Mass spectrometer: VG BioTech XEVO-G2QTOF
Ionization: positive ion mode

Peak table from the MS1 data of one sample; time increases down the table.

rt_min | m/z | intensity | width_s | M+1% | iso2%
7.15 | 488.271 | 2.4e2 | 5 | - | -
7.15 | 311.198 | 1.6e2 | 4 | - | -
7.15 | 90.503 | 3.3e2 | 2 | - | -
7.16 | 141.983 | 2.1e2 | 3 | - | -
7.16 | 170.091 | 1.8e2 | 1 | - | -
7.16 | 223.990 | 1.4e2 | 2 | - | -
7.17 | 508.307 | 1.3e2 | 3 | - | -
7.18 | 1016.513 | 3.4e2 | 2 | - | -
7.18 | 535.353 | 3.1e2 | 2 | - | -
7.18 | 975.573 | 2.6e2 | 5 | - | -
7.18 | 302.179 | 2.3e2 | 3 | - | -
7.18 | 976.547 | 2.0e2 | 3 | - | -
7.18 | 455.286 | 1.6e2 | 22 | - | -
7.19 | 284.615 | 5.2e2 | 4 | - | -
7.19 | 1013.496 | 2.4e2 | 3 | - | -
7.19 | 997.509 | 1.7e2 | 7 | - | -
7.19 | 130.967 | 1.6e2 | 11 | - | -
7.19 | 158.967 | 1.6e2 | 9 | - | -
7.19 | 186.980 | 1.4e2 | 19 | - | -
7.20 | 995.491 | 3.9e2 | 8 | - | -
7.20 | 184.988 | 3.0e2 | 5 | - | -
7.20 | 417.240 | 3.0e2 | 9 | - | -
7.20 | 188.958 | 1.4e2 | 4 | - | -
7.21 | 417.246 | 3.9e2 | 6 | - | -
7.23 | 263.145 | 2.7e2 | 5 | - | -
7.23 | 149.927 | 1.5e2 | 8 | - | -
7.23 | 993.467 | 1.3e2 | 8 | - | -
7.27 | 156.992 | 2.1e2 | 8 | - | -
7.27 | 274.599 | 1.3e2 | 5 | - | -
7.29 | 487.280 | 5.8e2 | 8 | - | -
7.29 | 500.306 | 3.4e2 | 7 | - | -
7.29 | 508.230 | 2.9e2 | 5 | - | -
7.29 | 624.314 | 1.7e2 | 5 | - | -
7.30 | 500.290 | 2.1e2 | 17 | - | -
7.30 | 147.932 | 1.5e2 | 14 | - | -
7.30 | 199.164 | 1.4e2 | 9 | - | -
7.32 | 508.205 | 1.8e2 | 4 | - | -
7.32 | 485.245 | 1.4e2 | 2 | - | -
7.32 | 467.243 | 1.8e2 | 6 | - | -
7.32 | 167.142 | 1.4e2 | 4 | - | -
7.33 | 111.521 | 2.5e2 | 4 | - | -
7.33 | 112.516 | 1.5e2 | 4 | - | -
7.34 | 110.020 | 2.6e2 | 7 | - | -
7.35 | 485.255 | 2.2e2 | 4 | - | -
7.35 | 149.933 | 1.5e2 | 6 | - | -
7.35 | 434.235 | 1.4e2 | 3 | - | -
7.36 | 451.250 | 6.3e2 | 4 | - | -
7.36 | 111.523 | 2.3e2 | 4 | - | -
7.39 | 499.232 | 6.2e2 | 6 | - | -
7.39 | 305.130 | 5.6e2 | 5 | - | -
7.39 | 265.157 | 5.4e2 | 8 | - | -
7.39 | 285.185 | 5.2e2 | 7 | - | -
7.39 | 171.080 | 3.7e2 | 4 | - | -
7.39 | 516.257 | 2.1e2 | 4 | - | -
7.39 | 190.957 | 1.8e2 | 15 | - | -
7.39 | 112.520 | 1.8e2 | 8 | - | -
7.39 | 399.240 | 1.5e2 | 5 | - | -
7.41 | 417.239 | 5.7e2 | 7 | 43 | -
7.41 | 285.611 | 5.6e2 | 5 | 32 | -
7.41 | 294.198 | 3.8e2 | 7 | - | -
7.41 | 455.279 | 3.3e2 | 6 | - | -
7.41 | 264.099 | 2.9e2 | 6 | - | -
7.41 | 518.752 | 2.1e2 | 3 | - | -
7.41 | 761.881 | 1.9e2 | 4 | - | -
7.41 | 503.259 | 1.7e2 | 7 | - | -
7.41 | 504.302 | 1.6e2 | 6 | - | -
7.41 | 525.234 | 1.4e2 | 8 | - | -
7.43 | 275.626 | 2.4e2 | 7 | - | -
7.43 | 143.070 | 2.2e2 | 5 | - | -
7.43 | 541.219 | 1.5e2 | 7 | - | -
7.44 | 516.335 | 5.1e2 | 6 | - | -
7.44 | 574.344 | 1.7e2 | 8 | - | -
7.45 | 130.966 | 2.5e2 | 5 | - | -
7.45 | 509.245 | 2.0e2 | 5 | - | -
7.45 | 265.080 | 1.9e2 | 3 | - | -
7.45 | 510.224 | 1.3e2 | 6 | - | -
7.46 | 190.960 | 1.8e2 | 4 | - | -
7.47 | 156.991 | 1.3e2 | 7 | - | -
7.48 | 509.230 | 5.0e2 | 12 | - | -
7.48 | 510.241 | 2.3e2 | 3 | - | -
7.48 | 261.052 | 1.5e2 | 5 | - | -
7.49 | 188.957 | 2.1e2 | 9 | - | -
7.49 | 225.181 | 1.6e2 | 6 | - | -
7.49 | 455.275 | 1.5e2 | 4 | - | -
7.49 | 91.504 | 1.4e2 | 11 | - | -
7.50 | 128.951 | 1.6e2 | 10 | - | -
7.50 | 502.319 | 1.4e2 | 3 | - | -
7.50 | 110.021 | 2.4e2 | 5 | - | -
7.50 | 1119.871 | 1.7e2 | 4 | - | -
7.50 | 163.035 | 1.7e2 | 5 | - | -
7.51 | 283.164 | 2.4e2 | 3 | - | -
7.51 | 169.090 | 2.0e2 | 7 | - | -
7.51 | 509.219 | 2.0e2 | 3 | - | -
7.53 | 130.965 | 2.1e2 | 8 | - | -
7.53 | 153.130 | 2.1e2 | 6 | - | -
7.53 | 113.019 | 1.9e2 | 3 | - | -
7.53 | 514.320 | 1.7e2 | 6 | - | -
7.53 | 140.998 | 1.3e2 | 7 | - | -
7.54 | 186.955 | 2.8e2 | 3 | - | -
7.54 | 190.956 | 1.8e2 | 4 | - | -
